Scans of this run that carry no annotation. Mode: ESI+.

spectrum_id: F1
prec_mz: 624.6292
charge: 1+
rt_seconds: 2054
mz | RA
--- | ---
149.0510 | 6.8
221.0430 | 12.2
225.0221 | 21.7
239.1440 | 19.4
266.2411 | 13.4
284.1790 | 31.9
295.0760 | 17.7
298.8971 | 5.5
302.3460 | 20.9
340.3500 | 14.5
369.1150 | 8.2
588.6380 | 16.5
606.6710 | 100.0
624.6210 | 51.1

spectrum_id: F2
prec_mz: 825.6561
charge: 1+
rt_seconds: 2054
mz | RA
--- | ---
85.9650 | 6.0
104.0450 | 2.8
184.0260 | 100.0
184.9280 | 7.1
305.7940 | 3.0
306.1700 | 2.4
387.6891 | 2.6
478.1300 | 3.4
593.4250 | 2.2
641.8221 | 4.8
642.5530 | 14.6
643.0861 | 3.2
648.3840 | 2.3
766.6610 | 12.9

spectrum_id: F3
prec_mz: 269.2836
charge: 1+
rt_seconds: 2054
mz | RA
--- | ---
54.9461 | 31.0
56.9660 | 7.1
69.0540 | 3.8
71.0560 | 2.2
81.0051 | 4.9
83.0620 | 4.6
97.0430 | 3.3
99.0080 | 100.0
123.1630 | 2.0
125.0140 | 2.1
213.1080 | 2.1

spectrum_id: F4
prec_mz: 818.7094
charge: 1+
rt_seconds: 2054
mz | RA
--- | ---
86.1230 | 7.0
125.0270 | 2.6
184.0621 | 100.0
185.0441 | 16.8
186.0560 | 5.5
369.3340 | 3.0
635.6520 | 11.0
658.8181 | 3.2
659.5920 | 8.7
759.5240 | 15.5

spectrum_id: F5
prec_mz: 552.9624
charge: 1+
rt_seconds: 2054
mz | RA
--- | ---
149.1490 | 2.8
221.0040 | 4.1
222.1241 | 3.4
224.9851 | 4.7
238.9940 | 5.2
240.1000 | 4.0
356.7530 | 35.2
384.2191 | 6.3
384.7730 | 100.0
425.7521 | 3.0
426.8191 | 67.4
468.8651 | 47.8
497.1340 | 3.1
510.8871 | 27.0

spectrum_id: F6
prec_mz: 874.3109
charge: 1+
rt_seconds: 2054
mz | RA
--- | ---
86.0911 | 3.1
103.9981 | 4.5
166.9631 | 2.7
184.0881 | 23.0
265.1220 | 2.9
314.2231 | 100.0
314.8701 | 3.6
315.8940 | 3.1
326.1360 | 2.6
385.4550 | 3.3
574.5540 | 3.8
584.2990 | 3.2
658.8071 | 4.1
815.4950 | 2.8

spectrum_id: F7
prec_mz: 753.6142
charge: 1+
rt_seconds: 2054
mz | RA
--- | ---
125.0760 | 2.1
184.0650 | 100.0
185.0470 | 28.0
186.0170 | 12.6
570.5840 | 10.2
572.6540 | 2.4
696.5260 | 2.3

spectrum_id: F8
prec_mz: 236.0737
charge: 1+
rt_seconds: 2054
mz | RA
--- | ---
55.9171 | 17.0
56.9751 | 48.8
58.0210 | 15.8
74.0401 | 8.5
95.0950 | 48.3
101.9731 | 9.4
104.0920 | 22.3
122.9711 | 6.6
133.1210 | 9.2
141.0101 | 43.5
158.9621 | 8.3
178.9580 | 7.8
180.0770 | 43.6
219.0441 | 100.0

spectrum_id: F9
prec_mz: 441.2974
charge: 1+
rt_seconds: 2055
mz | RA
--- | ---
57.0050 | 3.8
68.9690 | 4.0
83.0931 | 3.6
85.0960 | 2.2
95.0491 | 3.4
97.0481 | 2.4
99.0490 | 100.0
123.1580 | 2.2
135.0811 | 2.9
159.0510 | 10.0
181.0370 | 7.0
315.1000 | 6.7
352.0740 | 36.5
381.2271 | 10.9

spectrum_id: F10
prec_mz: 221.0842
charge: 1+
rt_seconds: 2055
mz | RA
--- | ---
44.9470 | 4.7
57.0171 | 5.5
73.0660 | 21.4
75.0450 | 7.8
91.0601 | 18.5
93.1030 | 12.4
107.0590 | 4.2
109.0701 | 4.1
121.0551 | 5.8
138.9710 | 3.3
148.9790 | 100.0
177.0730 | 4.9
180.9331 | 3.3
209.1240 | 9.5

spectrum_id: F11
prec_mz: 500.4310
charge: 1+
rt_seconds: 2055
mz | RA
--- | ---
55.9591 | 3.0
58.9360 | 4.2
74.0410 | 100.0
102.0561 | 4.4
185.1340 | 3.0
203.1871 | 12.1
209.0911 | 2.2
216.1580 | 2.6
378.6760 | 3.4
405.1820 | 2.1
428.9010 | 2.7

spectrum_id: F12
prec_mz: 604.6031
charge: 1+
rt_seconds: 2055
mz | RA
--- | ---
66.9910 | 3.0
81.1111 | 5.8
95.0200 | 4.6
121.0650 | 3.2
123.1031 | 3.2
236.1690 | 16.5
254.1170 | 3.0
264.2420 | 100.0
282.2671 | 16.2
299.1720 | 5.4
345.3170 | 5.0
414.8810 | 4.7
569.5161 | 4.1
586.5940 | 6.6

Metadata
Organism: Homo sapiens
Acquired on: Orbitrap Eclipse
Study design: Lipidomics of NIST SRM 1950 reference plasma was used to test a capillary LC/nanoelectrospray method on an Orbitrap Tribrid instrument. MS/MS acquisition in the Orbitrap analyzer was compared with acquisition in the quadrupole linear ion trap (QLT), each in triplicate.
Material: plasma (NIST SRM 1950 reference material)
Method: MS/MS in quadrupole linear ion trap
Title: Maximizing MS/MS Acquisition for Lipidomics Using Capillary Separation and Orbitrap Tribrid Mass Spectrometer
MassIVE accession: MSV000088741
